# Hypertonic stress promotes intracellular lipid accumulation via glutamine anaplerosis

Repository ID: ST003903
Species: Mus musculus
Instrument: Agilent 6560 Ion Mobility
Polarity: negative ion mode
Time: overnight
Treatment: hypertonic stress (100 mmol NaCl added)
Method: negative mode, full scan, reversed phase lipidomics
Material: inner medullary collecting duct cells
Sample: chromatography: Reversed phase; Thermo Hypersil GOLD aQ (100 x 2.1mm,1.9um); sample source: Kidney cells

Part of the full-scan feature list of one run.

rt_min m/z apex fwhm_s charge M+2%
19.84 267.006 1.1e4 27 - -
19.87 369.033 1.3e4 65 - -
19.87 170.988 9.7e3 30 - -
19.89 501.022 1.6e4 446 - -
19.89 439.014 1.4e4 447 - -
19.90 1432.029 8.3e3 27 - -
19.90 207.001 8.1e3 12 - -
19.92 421.013 1.6e4 444 - -
19.92 241.006 1.5e4 69 - -
19.92 111.045 8.9e3 71 - -
19.92 178.994 8.8e3 26 - -
19.94 254.994 1.6e4 8 - -
19.94 264.991 1.5e4 17 - -
19.94 231.004 1.4e4 81 - -
19.94 305.006 1.3e4 10 - -
19.94 265.009 1.1e4 17 - -
19.95 623.033 1.5e4 446 - -
19.95 297.002 1.3e4 11 - -
19.97 260.999 1.2e4 90 - -
19.99 1081.070 9.2e3 390 - -
19.99 253.008 8.2e3 11 - -
20.00 437.018 2.0e4 443 - -
20.00 569.026 1.7e4 443 - -
20.00 337.007 1.4e4 8 - -
20.00 245.001 1.2e4 18 - -
20.00 252.991 1.1e4 198 - -
20.00 238.995 8.6e3 17 - -
20.02 411.013 1.4e4 216 - -
20.02 357.190 8.1e3 52 - -
20.04 431.228 8.2e3 134 - -
20.05 219.003 1.1e4 31 - -
20.09 499.019 1.6e4 379 - -
20.09 829.050 1.4e4 450 - -
20.09 263.003 1.3e4 83 - -
20.10 665.036 1.5e4 452 - -
20.10 218.988 1.2e4 31 - -
20.10 185.028 1.1e4 291 - -
20.12 469.020 1.8e4 443 - -
20.14 283.003 1.4e4 61 - -
20.15 251.003 1.2e4 45 - -
20.15 1169.079 8.1e3 138 - -
20.17 286.999 1.9e4 69 - -
20.17 369.007 1.6e4 6 - -
20.17 255.004 1.1e4 10 - -
20.17 1012.058 8.0e3 50 - -
20.19 511.023 1.5e4 233 - -
20.19 294.999 1.4e4 17 - -
20.20 285.000 1.6e4 369 - -
20.20 749.044 1.4e4 447 - -
20.20 186.999 1.2e4 282 - -
20.20 1175.078 8.2e3 168 - -
20.22 233.004 1.1e4 136 - -
20.24 397.013 1.6e4 178 - -
20.24 265.009 1.0e4 18 - -
20.24 215.128 8.6e3 38 - -
20.25 369.003 1.9e4 39 - -
20.25 317.003 1.7e4 449 - -
20.25 387.201 8.2e3 43 - -
20.27 254.988 1.8e4 80 - -
20.27 555.024 1.5e4 445 - -
20.29 1149.075 8.7e3 149 - -
20.30 289.007 1.7e4 334 - -
20.30 357.190 8.3e3 31 - -
20.32 903.056 1.2e4 447 - -
20.32 271.003 1.2e4 14 - -
20.32 214.995 1.0e4 100 - -
20.32 299.150 8.5e3 53 - -
20.34 563.025 1.6e4 446 - -
20.34 337.006 1.4e4 12 - -
20.34 305.020 1.3e4 43 - -
20.34 311.004 1.1e4 178 - -
20.35 291.006 2.4e4 298 - -
20.35 443.016 1.4e4 450 - -
20.35 244.996 1.4e4 23 - -
20.35 266.998 1.2e4 13 - -
20.37 1191.078 8.1e3 221 - -
20.39 309.000 2.3e4 398 - -
20.39 355.013 2.1e4 401 - -
20.39 693.037 1.6e4 437 - -
20.39 349.006 1.5e4 446 - -
20.39 297.001 1.5e4 56 - -
20.39 525.024 1.5e4 201 - -
20.40 313.006 1.7e4 441 - -
20.40 365.012 1.5e4 231 - -
20.40 729.041 1.4e4 446 - -
20.40 327.001 1.4e4 88 - -
20.40 251.001 1.2e4 11 - -
20.42 245.002 1.4e4 7 - -
20.42 347.007 1.3e4 182 - -
20.44 292.999 1.3e4 40 - -
20.44 872.638 8.2e3 83 - -
20.45 207.005 8.2e3 6 - -
20.47 473.015 1.7e4 445 - -
20.47 999.063 1.1e4 398 - -
20.49 264.991 1.4e4 18 - -
20.50 467.016 1.7e4 450 - -
20.50 441.011 1.6e4 379 - -
20.50 315.006 1.4e4 167 - -
20.50 178.994 8.8e3 28 - -
20.53 337.027 1.2e4 35 - -
